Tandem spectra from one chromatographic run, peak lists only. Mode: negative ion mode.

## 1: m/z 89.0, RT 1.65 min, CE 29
{"mz": [70.9,75.9,88.7], "abundance": [1,1,100]}

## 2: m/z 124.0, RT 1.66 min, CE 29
{"mz": [59.7,61.7,78.8,79.5,91.9,104.1,104.8,105.7,123.9], "abundance": [2,100,6,62,3,6,9,2,23]}

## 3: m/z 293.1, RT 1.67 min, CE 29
{"mz": [88.7,100.9,112.7,118.9,130.9,131.8,143.0,172.8,179.0], "abundance": [2,4,6,5,100,7,3,7,3]}

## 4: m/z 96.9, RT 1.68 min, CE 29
{"mz": [52.7,96.7], "abundance": [3,100]}

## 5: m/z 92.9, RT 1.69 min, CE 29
{"mz": [60.9,72.7,89.9,92.8], "abundance": [1,1,1,100]}

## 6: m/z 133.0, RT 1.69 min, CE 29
{"mz": [114.8,132.9], "abundance": [2,100]}

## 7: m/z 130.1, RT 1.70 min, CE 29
{"mz": [56.8,84.8,100.9,110.9,111.9,129.9], "abundance": [1,2,1,1,1,100]}

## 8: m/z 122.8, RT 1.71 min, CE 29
{"mz": [58.7,59.7,61.9,75.0,77.6,93.9,101.9,103.7,105.0,122.9], "abundance": [4,3,1,1,6,4,1,3,5,100]}

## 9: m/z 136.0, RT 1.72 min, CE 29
{"mz": [90.8,105.9,116.9,135.8], "abundance": [3,1,1,100]}

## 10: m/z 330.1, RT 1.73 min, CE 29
{"mz": [134.0,134.8,312.1,313.2], "abundance": [4,5,100,9]}

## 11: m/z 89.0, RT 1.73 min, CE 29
{"mz": [74.8,88.8], "abundance": [1,100]}

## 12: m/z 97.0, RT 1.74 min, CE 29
{"mz": [52.6,96.7], "abundance": [2,100]}

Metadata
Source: Nicotiana tabacum
Strain: White Burley
Material: leaf
Method: LC-MS negative ion mode, Thermo LTQ
Project: M-CMV infected Nicotiana tabacum
Accession: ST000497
